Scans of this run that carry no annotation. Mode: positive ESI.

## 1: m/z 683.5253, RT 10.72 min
mz = np.array([252.0719, 295.1979, 298.2112, 299.9493, 308.2216, 309.2227, 310.2700, 312.3171, 326.2389, 327.2394, 335.1958, 338.2330, 339.2372, 345.2649, 346.2789, 356.2458, 357.2513, 384.2397, 385.2102, 385.2495, 386.2453, 403.2565, 534.9380, 616.8779, 637.5081, 638.5151, 652.0685, 683.5214])
I = np.array([7, 7, 9, 8, 13, 8, 8, 9, 18, 15, 8, 68, 42, 8, 9, 40, 20, 45, 11, 10, 8, 16, 9, 9, 32, 8, 8, 100])

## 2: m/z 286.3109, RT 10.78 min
mz = np.array([107.0828, 107.9640, 113.1342, 121.1021, 135.0822, 136.1785, 157.1058, 159.1178, 160.1185, 163.1115, 165.1283, 173.1304, 187.0178, 198.2197, 204.8818, 224.1441, 226.1742, 233.1841, 234.9348, 236.9187, 243.8581, 259.0423, 267.2193, 268.2997, 269.2200, 283.7501, 284.3272, 286.3092])
I = np.array([7, 7, 6, 6, 5, 4, 6, 7, 5, 6, 6, 10, 5, 4, 5, 5, 5, 5, 5, 4, 4, 6, 4, 7, 6, 5, 8, 100])

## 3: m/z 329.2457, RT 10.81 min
mz = np.array([123.1210, 171.0991, 207.1842, 237.1240, 241.8577, 242.9453, 251.0680, 261.8107, 262.9164, 267.1185, 268.2647, 286.3046, 286.9024, 287.1900, 288.2319, 305.0095, 320.3341, 327.2296, 329.2455])
I = np.array([14, 11, 10, 6, 6, 11, 14, 9, 9, 13, 10, 21, 7, 8, 8, 5, 5, 37, 100])

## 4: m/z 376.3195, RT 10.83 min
mz = np.array([107.9681, 109.1064, 133.0820, 136.1112, 160.9864, 173.1200, 177.0118, 201.9356, 204.8847, 204.9445, 207.1442, 209.0505, 226.9117, 264.1150, 268.1050, 273.1107, 274.9061, 291.0952, 315.2289, 316.9166, 332.0513, 336.2094, 336.2529, 337.0712, 355.0964, 359.2639, 374.2339, 376.3172])
I = np.array([3, 4, 3, 4, 4, 3, 3, 4, 4, 3, 3, 3, 3, 3, 3, 3, 5, 3, 3, 3, 4, 4, 3, 3, 3, 4, 4, 100])

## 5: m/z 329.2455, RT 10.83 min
mz = np.array([103.0520, 132.1057, 146.8927, 157.1482, 175.9490, 179.1764, 199.1061, 232.9258, 249.0695, 267.1445, 285.7820, 286.3116, 287.3080, 298.9195, 306.0531, 312.2221, 319.0744, 325.9364, 326.1125, 327.1736, 327.2281, 329.2431])
I = np.array([9, 8, 8, 13, 15, 9, 13, 14, 12, 10, 15, 32, 9, 11, 10, 13, 12, 7, 5, 7, 62, 100])

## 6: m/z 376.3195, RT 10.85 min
mz = np.array([116.0529, 147.1027, 168.8858, 172.1116, 195.0912, 202.0940, 206.8951, 248.1246, 260.1037, 288.9161, 289.1698, 290.0572, 293.9545, 311.9971, 333.8380, 334.0781, 337.2174, 351.1286, 352.0672, 370.7157, 372.4190, 373.1490, 374.1146, 376.3180])
I = np.array([5, 6, 5, 6, 6, 4, 4, 5, 5, 7, 4, 6, 7, 4, 6, 4, 3, 2, 6, 3, 3, 3, 4, 100])

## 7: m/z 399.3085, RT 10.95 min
mz = np.array([121.0977, 136.9320, 166.9850, 226.2122, 226.9656, 264.2735, 264.3091, 289.9351, 298.1801, 300.0146, 300.7355, 307.1023, 319.2770, 343.1675, 348.3929, 357.0041, 359.9809, 360.9785, 366.9889, 368.0038, 374.1877, 378.0016, 378.2700, 378.7674, 384.2835, 394.1935, 397.3672, 399.3070])
I = np.array([11, 9, 12, 10, 10, 9, 18, 10, 10, 11, 13, 10, 9, 12, 10, 10, 13, 15, 10, 11, 9, 11, 12, 12, 9, 9, 11, 100])

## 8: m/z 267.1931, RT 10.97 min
mz = np.array([130.9053, 134.9389, 137.0066, 138.0850, 140.9150, 145.0992, 155.0868, 164.9928, 169.1006, 171.0237, 181.1532, 184.0297, 185.1257, 191.0594, 193.0645, 194.1445, 199.1118, 212.0277, 213.0350, 213.1733, 225.1584, 226.0447, 227.9141, 239.0491, 241.0668, 253.0689, 254.0950, 267.1901])
I = np.array([22, 19, 20, 15, 18, 21, 17, 17, 24, 15, 19, 16, 20, 23, 16, 18, 17, 25, 100, 18, 18, 17, 20, 17, 95, 31, 22, 19])

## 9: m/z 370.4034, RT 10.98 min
mz = np.array([120.9751, 133.1004, 161.1275, 184.2035, 212.2335, 233.1659, 252.9542, 274.3422, 285.9536, 286.9877, 287.1226, 288.1656, 310.9469, 313.6762, 313.9441, 324.3181, 327.2300, 327.9985, 328.2444, 328.9912, 329.2540, 337.9843, 349.0115, 349.0954, 350.7074, 368.3465, 368.4011, 370.4046])
I = np.array([13, 12, 12, 10, 10, 11, 9, 14, 10, 10, 14, 10, 13, 9, 10, 15, 12, 16, 26, 10, 10, 9, 15, 13, 9, 9, 10, 100])

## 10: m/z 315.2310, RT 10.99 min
mz = np.array([96.9194, 121.0977, 156.0176, 169.0074, 169.1006, 173.0860, 180.9711, 197.8753, 213.0926, 214.9210, 221.2307, 230.8711, 248.9000, 252.8877, 258.2806, 258.8598, 258.9495, 272.3022, 275.8804, 279.1461, 295.1876, 297.2428, 299.9768, 313.2498, 315.2311])
I = np.array([8, 9, 11, 11, 11, 9, 11, 9, 12, 7, 6, 9, 11, 12, 11, 8, 5, 11, 10, 9, 6, 11, 7, 6, 100])

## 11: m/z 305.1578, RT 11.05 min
mz = np.array([121.0999, 147.1158, 159.1178, 161.1350, 172.1159, 189.1605, 190.8943, 193.1859, 199.1483, 207.1471, 228.1816, 233.1477, 236.9096, 238.9449, 269.2272, 275.2296, 287.2474, 303.1425, 303.2350, 305.1558])
I = np.array([11, 13, 13, 8, 9, 5, 11, 8, 11, 7, 12, 5, 7, 11, 10, 10, 9, 7, 7, 100])

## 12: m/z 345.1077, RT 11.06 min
mz = np.array([100.0757, 104.1073, 105.0333, 145.9464, 156.1378, 157.1433, 168.9376, 184.0766, 185.0770, 213.9360, 243.0137, 250.9357, 257.0667, 262.9185, 264.2607, 283.1304, 283.8341, 300.2424, 305.1800, 307.2103, 343.2274, 345.1062])
I = np.array([7, 6, 7, 3, 26, 15, 7, 8, 6, 8, 7, 6, 3, 6, 7, 4, 10, 6, 5, 4, 8, 100])

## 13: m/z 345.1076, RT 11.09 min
mz = np.array([100.0768, 105.0340, 150.0891, 156.1377, 157.1370, 184.0739, 206.1486, 232.0701, 279.0862, 286.3105, 297.9191, 302.2047, 302.2319, 302.9277, 303.1252, 303.2153, 305.2460, 307.2172, 319.9567, 343.2281, 345.1054])
I = np.array([7, 7, 6, 23, 4, 8, 4, 5, 7, 4, 5, 8, 5, 4, 3, 6, 4, 4, 4, 5, 100])

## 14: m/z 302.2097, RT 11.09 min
mz = np.array([95.0884, 114.0336, 119.0587, 119.0826, 131.9708, 137.1278, 147.1155, 160.9153, 168.9375, 181.1211, 190.0813, 191.0814, 193.1170, 212.9503, 215.1048, 219.2136, 221.8647, 221.8854, 229.1898, 231.1403, 238.2255, 257.1879, 263.8532, 273.1337, 276.9591, 300.2009, 300.2878, 302.2088])
I = np.array([5, 5, 7, 7, 7, 6, 7, 5, 5, 5, 6, 7, 5, 5, 6, 5, 8, 5, 7, 7, 7, 5, 5, 5, 6, 5, 9, 100])

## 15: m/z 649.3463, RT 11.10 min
mz = np.array([150.0891, 156.1395, 157.1483, 238.9572, 277.2175, 286.9136, 305.9174, 309.1632, 312.8343, 315.0064, 323.2008, 326.3632, 327.2266, 345.1066, 346.1081, 347.1005, 348.1144, 360.1472, 366.2765, 426.8532, 473.1682, 509.4897, 520.9683, 580.1639, 595.7750, 607.7210, 630.6038, 647.1868])
I = np.array([13, 16, 14, 13, 16, 13, 14, 17, 16, 14, 17, 16, 16, 100, 24, 41, 17, 15, 16, 13, 14, 15, 15, 19, 12, 13, 13, 14])

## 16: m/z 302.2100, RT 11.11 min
mz = np.array([107.0849, 123.0746, 123.1188, 131.0864, 136.1205, 141.0804, 143.0921, 145.0988, 149.1348, 159.1153, 161.1294, 163.1090, 167.9689, 176.1497, 187.1458, 201.1329, 201.1642, 218.8571, 226.9027, 227.1486, 251.8759, 257.1144, 272.1872, 277.9203, 283.2274, 283.2676, 300.2886, 302.2071])
I = np.array([12, 6, 8, 8, 6, 6, 6, 6, 6, 8, 6, 6, 6, 7, 6, 6, 5, 6, 6, 6, 7, 6, 8, 7, 7, 7, 5, 100])

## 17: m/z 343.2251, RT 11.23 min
mz = np.array([104.1073, 107.0849, 135.1123, 184.0722, 184.9497, 186.9226, 250.2541, 257.9480, 259.0039, 260.9324, 262.9294, 265.2742, 269.2272, 273.1757, 274.9193, 292.9828, 300.2043, 302.0796, 302.1972, 305.2355, 319.2131, 333.2093, 336.2058, 336.2747, 338.8310, 341.2010, 341.2210, 343.2241])
I = np.array([9, 9, 8, 33, 12, 6, 12, 12, 6, 7, 12, 9, 7, 8, 7, 12, 8, 8, 13, 6, 7, 6, 9, 9, 10, 14, 10, 100])

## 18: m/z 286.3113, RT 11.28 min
mz = np.array([91.0547, 107.0849, 107.9661, 117.0671, 136.0810, 145.0989, 149.1348, 155.0868, 159.1103, 160.1261, 161.0946, 177.0039, 199.1427, 202.2015, 213.1652, 217.1073, 222.8974, 229.2139, 249.2486, 250.1134, 266.1956, 267.1641, 267.2096, 268.3071, 269.2278, 271.2425, 284.2921, 286.3089])
I = np.array([6, 6, 5, 6, 4, 4, 4, 5, 4, 4, 5, 4, 6, 5, 5, 7, 5, 10, 6, 4, 5, 5, 8, 4, 5, 6, 5, 100])

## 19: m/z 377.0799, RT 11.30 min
mz = np.array([107.0478, 115.9650, 155.0943, 156.1370, 184.0712, 184.8821, 249.1670, 270.1980, 292.8943, 294.8629, 295.1911, 313.2252, 319.1385, 320.1383, 331.1201, 331.2179, 335.1849, 336.2971, 338.2525, 346.7901, 358.1935, 365.1500, 370.2408, 374.3045, 374.4381, 374.7270, 375.3005, 377.0772])
I = np.array([3, 3, 4, 4, 6, 3, 3, 5, 3, 4, 4, 5, 5, 3, 3, 4, 4, 4, 4, 7, 6, 5, 5, 8, 4, 4, 12, 100])

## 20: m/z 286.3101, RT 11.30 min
mz = np.array([119.0869, 136.0788, 145.0989, 148.1255, 154.8961, 157.0995, 161.0959, 191.1392, 212.1524, 216.9242, 217.1599, 217.8573, 239.1818, 243.2060, 245.8950, 252.1319, 267.2032, 268.2941, 269.2893, 286.3102])
I = np.array([10, 11, 11, 7, 11, 8, 10, 8, 5, 9, 9, 7, 10, 4, 6, 8, 10, 7, 7, 100])

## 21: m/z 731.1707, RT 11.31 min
mz = np.array([111.1175, 156.1345, 172.1186, 184.0715, 199.1624, 229.1145, 293.9375, 308.2979, 311.8355, 352.8911, 374.3041, 376.8798, 377.0775, 378.0761, 379.0705, 379.3488, 456.4741, 459.2588, 494.2070, 569.2195, 589.5546, 590.5581, 591.5668, 592.5649, 684.1398, 709.7943, 713.5798, 728.6075])
I = np.array([9, 10, 9, 48, 12, 10, 10, 11, 10, 10, 14, 11, 100, 38, 24, 10, 9, 9, 9, 9, 19, 21, 24, 10, 11, 9, 9, 9])

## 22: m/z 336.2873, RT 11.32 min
mz = np.array([135.0085, 150.1330, 184.0766, 188.9115, 219.1723, 247.1204, 259.0584, 268.0041, 270.9804, 278.2357, 284.9315, 293.1911, 294.2003, 297.1741, 310.8733, 311.2032, 312.1975, 334.2782, 336.2879])
I = np.array([12, 12, 11, 10, 13, 10, 11, 7, 11, 10, 5, 24, 10, 7, 5, 7, 9, 7, 100])

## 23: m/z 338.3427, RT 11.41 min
mz = np.array([116.0526, 143.0755, 157.0834, 172.1151, 173.1203, 174.1136, 285.2877, 297.1468, 297.9947, 336.2875, 338.3393])
I = np.array([22, 3, 2, 100, 11, 4, 2, 3, 2, 2, 5])

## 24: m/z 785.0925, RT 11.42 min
mz = np.array([116.0164, 116.0525, 120.9641, 172.1152, 173.1132, 174.1086, 184.0719, 187.0396, 255.1269, 264.2630, 333.7652, 352.2968, 362.8678, 431.1689, 443.1401, 444.9957, 446.0045, 446.9964, 448.0030, 448.9886, 537.2510, 571.0630, 625.1031, 635.2700, 662.7277, 766.6522, 783.0975, 785.0928])
I = np.array([15, 18, 12, 100, 13, 12, 89, 16, 12, 15, 15, 15, 13, 12, 15, 80, 13, 50, 32, 14, 14, 15, 12, 14, 12, 12, 33, 46])

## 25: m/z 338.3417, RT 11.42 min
mz = np.array([100.0756, 116.0519, 117.0516, 135.0013, 170.1918, 172.1150, 173.1188, 174.1137, 184.0743, 189.1631, 220.9525, 233.9231, 250.2456, 250.2708, 251.2604, 316.2438, 321.3271, 336.2848, 338.3369])
I = np.array([2, 28, 3, 2, 3, 100, 18, 5, 2, 2, 2, 2, 2, 2, 3, 2, 2, 3, 3])

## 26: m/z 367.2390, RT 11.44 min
mz = np.array([123.1121, 125.0029, 147.1171, 163.0251, 163.1039, 170.9924, 172.1198, 174.9841, 184.0763, 199.9917, 215.1748, 229.2018, 233.2205, 264.2671, 265.2813, 301.2016, 311.2874, 313.1089, 325.2074, 326.1340, 326.2059, 327.2296, 343.1490, 345.1908, 365.1303, 365.2259, 365.2525, 367.2374])
I = np.array([6, 7, 8, 7, 5, 8, 9, 5, 7, 8, 6, 7, 7, 15, 9, 8, 8, 8, 6, 6, 8, 11, 6, 6, 17, 6, 8, 100])

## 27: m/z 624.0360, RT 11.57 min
mz = np.array([245.9378, 269.9331, 274.9335, 289.9415, 329.9617, 331.9511, 351.9561, 391.9739, 393.9718, 413.9766, 415.9706, 455.9841, 475.9869, 477.9838, 540.0026, 558.0161, 622.0283, 624.0336])
I = np.array([2, 2, 3, 2, 2, 5, 3, 2, 3, 5, 4, 4, 6, 7, 12, 7, 100, 2])

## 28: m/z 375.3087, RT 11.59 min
mz = np.array([149.0230, 161.9647, 178.9793, 220.9328, 233.1263, 234.0267, 240.1307, 242.9050, 243.2059, 257.9160, 276.9491, 288.9228, 306.9276, 312.8695, 314.9816, 315.1583, 318.9962, 373.4220, 375.3065])
I = np.array([23, 15, 18, 24, 18, 13, 26, 16, 10, 11, 15, 23, 21, 10, 10, 23, 26, 17, 100])

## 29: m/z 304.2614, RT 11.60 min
mz = np.array([161.1299, 171.0861, 222.8231, 245.1464, 259.2473, 262.1908, 279.0894, 287.2304, 289.2611, 302.2075, 302.2525, 302.2975, 304.2602])
I = np.array([31, 34, 18, 32, 19, 25, 15, 14, 29, 18, 31, 24, 100])

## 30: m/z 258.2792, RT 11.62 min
mz = np.array([99.9801, 120.0945, 156.0996, 167.0570, 185.1202, 219.1104, 221.8856, 235.0568, 256.2595, 258.2790])
I = np.array([31, 31, 23, 27, 34, 20, 21, 37, 22, 100])

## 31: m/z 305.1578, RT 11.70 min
mz = np.array([156.9887, 163.0760, 171.9568, 187.1486, 203.1763, 217.1647, 225.8877, 233.1082, 236.8943, 248.2036, 251.0334, 257.0507, 263.2491, 269.2142, 269.9102, 272.2399, 274.1247, 285.0290, 285.2131, 287.2475, 288.2434, 303.2240, 305.1552])
I = np.array([8, 9, 10, 10, 8, 11, 7, 10, 8, 7, 5, 6, 5, 9, 13, 7, 8, 9, 9, 12, 9, 11, 100])

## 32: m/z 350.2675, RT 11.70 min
mz = np.array([151.0562, 155.0869, 159.1154, 174.1008, 183.1893, 215.0086, 264.9308, 280.9612, 282.2750, 284.2903, 285.9066, 292.1694, 307.1984, 308.2087, 309.2183, 310.0352, 310.2182, 311.2454, 312.8591, 313.2833, 314.9712, 318.0054, 327.2279, 329.1964, 333.2820, 348.1443, 348.2891])
I = np.array([11, 13, 12, 16, 15, 10, 8, 9, 16, 12, 12, 7, 11, 20, 100, 9, 24, 12, 13, 13, 10, 15, 23, 10, 11, 9, 12])

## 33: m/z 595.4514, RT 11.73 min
mz = np.array([119.0891, 127.0338, 154.0823, 158.9648, 200.0847, 212.1959, 287.2340, 296.2041, 300.9428, 304.2663, 309.2152, 310.2241, 311.2278, 327.2277, 363.1941, 428.1578, 444.0668, 529.4151, 552.0955, 552.1703, 555.1017, 556.2745, 566.0002, 578.5450, 579.5172, 586.8995, 592.4862, 595.4537])
I = np.array([15, 10, 13, 14, 10, 10, 15, 13, 10, 10, 100, 39, 19, 21, 14, 11, 10, 14, 10, 15, 10, 13, 10, 11, 15, 11, 10, 17])

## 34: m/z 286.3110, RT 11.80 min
mz = np.array([107.0833, 121.0628, 122.9312, 123.0791, 133.0637, 133.1004, 135.0809, 135.1194, 136.0788, 139.1113, 142.9328, 175.1054, 176.1155, 186.1074, 187.0751, 187.1496, 208.0390, 211.8859, 226.8969, 228.2343, 229.1990, 229.2382, 230.8591, 231.1676, 247.1638, 263.8436, 284.2870, 286.3095])
I = np.array([10, 8, 7, 6, 8, 6, 8, 8, 7, 9, 7, 6, 7, 8, 8, 8, 7, 6, 7, 8, 7, 6, 6, 6, 7, 6, 7, 100])

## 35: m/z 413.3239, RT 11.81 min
mz = np.array([145.0989, 177.9611, 184.0712, 184.8848, 209.1340, 212.2365, 212.2567, 259.0168, 262.1620, 280.2644, 313.2076, 326.9613, 328.8137, 339.2048, 339.2305, 341.1613, 346.9050, 365.2260, 372.2002, 372.2309, 388.2890, 395.3602, 396.3026, 411.2787, 411.3958, 411.4765, 411.7794, 413.3228])
I = np.array([8, 8, 6, 8, 6, 7, 8, 6, 4, 7, 6, 4, 8, 6, 10, 6, 6, 5, 6, 3, 5, 5, 4, 6, 6, 6, 3, 100])

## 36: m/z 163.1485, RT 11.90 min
mz = np.array([118.0619, 119.0696, 122.0919, 134.0958, 135.1035, 136.1089, 140.0305, 144.0699, 145.0725, 146.0594, 146.0818, 148.1037, 149.1213, 161.1038, 163.1491])
I = np.array([24, 10, 19, 98, 100, 23, 23, 27, 50, 19, 38, 12, 52, 32, 40])

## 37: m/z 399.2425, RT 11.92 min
mz = np.array([153.0524, 154.0550, 171.0701, 172.0637, 172.1185, 175.0421, 217.1059, 245.1402, 245.9760, 262.9229, 297.8812, 319.2059, 326.9864, 329.2467, 336.1948, 337.2747, 338.2683, 340.0005, 357.2279, 358.1937, 359.2639, 366.2611, 371.2446, 378.9960, 380.4231, 381.2270, 397.2953, 399.2391])
I = np.array([32, 13, 10, 10, 12, 10, 11, 14, 11, 12, 10, 10, 11, 19, 10, 23, 11, 12, 11, 10, 12, 10, 11, 14, 10, 10, 16, 100])

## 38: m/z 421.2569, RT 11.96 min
mz = np.array([109.0961, 133.0637, 150.9878, 153.0527, 159.1154, 166.0811, 184.0821, 185.1367, 208.1050, 281.0914, 310.2982, 317.1366, 337.2682, 350.3042, 351.3069, 352.3123, 352.3792, 353.3130, 363.2511, 369.2727, 372.3040, 373.2146, 399.7094, 400.2109, 408.7200, 419.3376, 419.7045, 421.2552])
I = np.array([6, 11, 7, 8, 8, 7, 13, 8, 7, 6, 6, 6, 6, 52, 31, 16, 8, 10, 9, 8, 6, 7, 7, 9, 8, 7, 7, 100])

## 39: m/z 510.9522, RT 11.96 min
mz = np.array([95.0846, 119.9638, 139.8893, 185.1198, 310.3092, 328.3245, 329.3404, 329.8937, 339.2196, 345.2354, 346.6606, 347.2925, 347.7928, 349.2964, 354.2609, 355.2768, 356.3036, 366.2674, 369.2068, 382.2094, 384.2708, 385.2826, 429.2563, 494.1476, 508.3045, 508.5775, 509.3292, 510.9475])
I = np.array([5, 6, 6, 8, 6, 10, 5, 5, 6, 7, 5, 23, 16, 6, 6, 6, 11, 22, 10, 5, 9, 5, 5, 13, 10, 6, 5, 100])

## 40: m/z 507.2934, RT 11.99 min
mz = np.array([119.0479, 133.0660, 134.0665, 151.0753, 161.0568, 166.9337, 175.0106, 180.0727, 184.0685, 218.9544, 239.0834, 284.3004, 327.9698, 328.3170, 336.2680, 341.2790, 348.2000, 350.2991, 351.3078, 354.2668, 367.1989, 409.2110, 472.3332, 488.4283, 489.3127, 503.1444, 505.4639, 507.2918])
I = np.array([6, 6, 7, 15, 7, 6, 7, 6, 7, 6, 6, 8, 6, 11, 8, 8, 8, 9, 6, 8, 6, 9, 7, 7, 7, 6, 11, 100])

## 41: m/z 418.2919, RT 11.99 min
mz = np.array([184.0739, 203.0061, 218.9691, 242.9827, 262.9231, 286.1591, 350.2120, 350.3021, 351.3044, 351.3563, 352.3045, 358.2463, 366.2918, 366.3642, 368.2599, 370.2102, 373.0454, 373.2030, 375.2435, 375.9725, 384.7716, 399.2996, 400.3223, 416.1201])
I = np.array([8, 10, 11, 7, 6, 10, 6, 100, 16, 4, 7, 8, 9, 7, 6, 14, 8, 8, 8, 7, 9, 6, 6, 9])

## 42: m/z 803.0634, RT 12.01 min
mz = np.array([116.0530, 117.0563, 172.1154, 173.1199, 175.1158, 184.0731, 204.0821, 350.2993, 432.7159, 432.9954, 433.9980, 434.9921, 435.9951, 436.9897, 471.1028, 472.1089, 473.1017, 474.0948, 475.1028, 476.3138, 477.3271, 517.1141, 799.6736, 800.6750])
I = np.array([19, 4, 75, 6, 2, 10, 3, 3, 3, 100, 26, 48, 12, 3, 23, 10, 12, 3, 3, 2, 3, 2, 4, 2])

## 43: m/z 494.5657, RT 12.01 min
mz = np.array([132.9832, 172.1223, 184.8847, 204.0906, 205.0813, 206.0857, 230.9103, 242.2788, 282.2769, 291.1088, 322.7787, 330.9280, 335.1665, 350.3053, 354.2643, 364.0022, 368.1336, 369.7888, 420.2425, 433.8137, 448.2028, 460.3169, 474.3029, 475.3134, 479.3484, 491.2999, 491.3660, 494.5646])
I = np.array([10, 15, 13, 13, 6, 7, 6, 12, 11, 12, 7, 7, 10, 20, 8, 12, 7, 7, 7, 10, 8, 10, 8, 7, 7, 9, 10, 100])

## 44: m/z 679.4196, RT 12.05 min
mz = np.array([107.9661, 116.0572, 163.1116, 172.1134, 207.2359, 219.1724, 257.0635, 302.1732, 312.2011, 350.3021, 350.3473, 351.0915, 351.3038, 352.3060, 372.1964, 386.8512, 393.0533, 394.0674, 395.0468, 396.0571, 397.1906, 401.2303, 439.1402, 447.8998, 470.3586, 498.9035, 598.3135, 679.4179])
I = np.array([2, 2, 2, 3, 2, 2, 2, 2, 3, 40, 3, 2, 19, 2, 3, 2, 3, 2, 4, 2, 2, 2, 2, 2, 2, 2, 2, 100])

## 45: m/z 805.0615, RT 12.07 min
mz = np.array([116.0528, 124.9964, 135.0870, 172.1151, 173.1189, 174.1113, 175.1476, 184.0748, 185.0755, 286.1727, 316.1592, 432.9945, 433.9962, 434.9928, 435.9968, 436.9879, 439.1299, 471.1065, 472.1120, 473.1024, 475.3225, 638.8221, 639.0837, 641.1129, 644.0085, 781.0251, 801.6783, 802.6292])
I = np.array([12, 6, 4, 54, 20, 5, 4, 14, 4, 4, 4, 100, 28, 64, 9, 9, 13, 27, 6, 12, 6, 4, 7, 4, 4, 4, 5, 4])

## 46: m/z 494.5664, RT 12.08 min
mz = np.array([141.1633, 167.9923, 180.0968, 184.8904, 215.9932, 242.2791, 243.1162, 244.8290, 252.8658, 270.3061, 283.1707, 303.2190, 349.3003, 360.8504, 377.2085, 379.2638, 404.2423, 408.8650, 419.1707, 449.3374, 453.1677, 477.3250, 479.3751, 481.0367, 491.3004, 492.0595, 492.3862, 494.5666])
I = np.array([9, 11, 9, 14, 11, 13, 15, 11, 13, 9, 11, 12, 8, 10, 13, 9, 11, 13, 14, 8, 9, 13, 11, 13, 8, 9, 10, 100])

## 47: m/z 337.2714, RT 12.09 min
mz = np.array([111.8762, 153.0539, 223.0957, 224.0952, 227.1488, 252.0468, 256.9998, 273.8811, 290.9801, 297.2121, 301.2883, 305.1871, 325.1647, 329.2038, 335.2191, 335.7712, 337.2695])
I = np.array([6, 3, 6, 4, 3, 3, 4, 2, 2, 4, 3, 4, 3, 4, 100, 3, 22])

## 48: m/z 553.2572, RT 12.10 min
mz = np.array([191.0347, 199.1316, 225.8848, 226.9418, 264.2690, 265.2717, 272.2630, 282.2839, 283.2645, 295.1741, 301.1847, 301.8793, 311.2034, 315.2249, 338.8935, 343.0978, 414.8870, 419.1814, 420.1817, 421.2666, 482.3645, 515.3331, 518.4958, 536.5085, 549.7693, 550.3733, 551.3621, 553.2571])
I = np.array([7, 5, 5, 5, 12, 12, 6, 10, 7, 6, 5, 6, 5, 5, 5, 5, 6, 7, 8, 6, 6, 5, 6, 7, 6, 9, 7, 100])

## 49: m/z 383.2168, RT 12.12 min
mz = np.array([116.0524, 117.0629, 127.8832, 135.1194, 172.1149, 173.1170, 173.9066, 174.1075, 175.1160, 180.9552, 181.9981, 199.1513, 202.9552, 219.1725, 225.8937, 260.1938, 265.3004, 311.1929, 313.2007, 335.8668, 339.2197, 373.1609, 381.2585, 381.3144, 383.2149])
I = np.array([20, 4, 2, 3, 100, 9, 3, 3, 4, 3, 3, 4, 3, 2, 3, 3, 3, 4, 3, 3, 2, 3, 3, 3, 84])

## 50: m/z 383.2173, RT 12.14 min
mz = np.array([105.0701, 116.0532, 117.0499, 117.9193, 118.0533, 144.9264, 156.1340, 157.1384, 169.0981, 171.0602, 172.1158, 173.1194, 174.1113, 175.1133, 184.0713, 185.0906, 227.9864, 255.0096, 261.2220, 269.8645, 296.1357, 302.2355, 306.0708, 309.2159, 315.2186, 343.0757, 352.6633, 383.2153])
I = np.array([3, 31, 4, 3, 3, 3, 3, 3, 3, 3, 100, 20, 7, 4, 3, 3, 2, 3, 3, 4, 3, 4, 3, 3, 3, 3, 3, 89])

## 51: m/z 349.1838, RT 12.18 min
mz = np.array([131.0853, 137.0859, 264.9568, 273.1733, 274.2335, 277.1381, 282.9630, 307.1982, 309.2242, 310.2281, 311.2336, 318.1404, 327.2386, 328.2222, 344.2377, 347.2537, 349.1844])
I = np.array([9, 13, 10, 12, 6, 13, 9, 10, 15, 11, 16, 11, 8, 9, 8, 10, 100])

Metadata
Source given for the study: mixed oral bacterial isolates
MS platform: maXis
Preparation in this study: Biofilm ethyl acetate extraction, then acetonitrile/methanol; UHPLC Kinetex C18 with maXis qTOF, positive ESI, m/z 100-2000, data-dependent MS/MS.
Material: biofilm extract
Title: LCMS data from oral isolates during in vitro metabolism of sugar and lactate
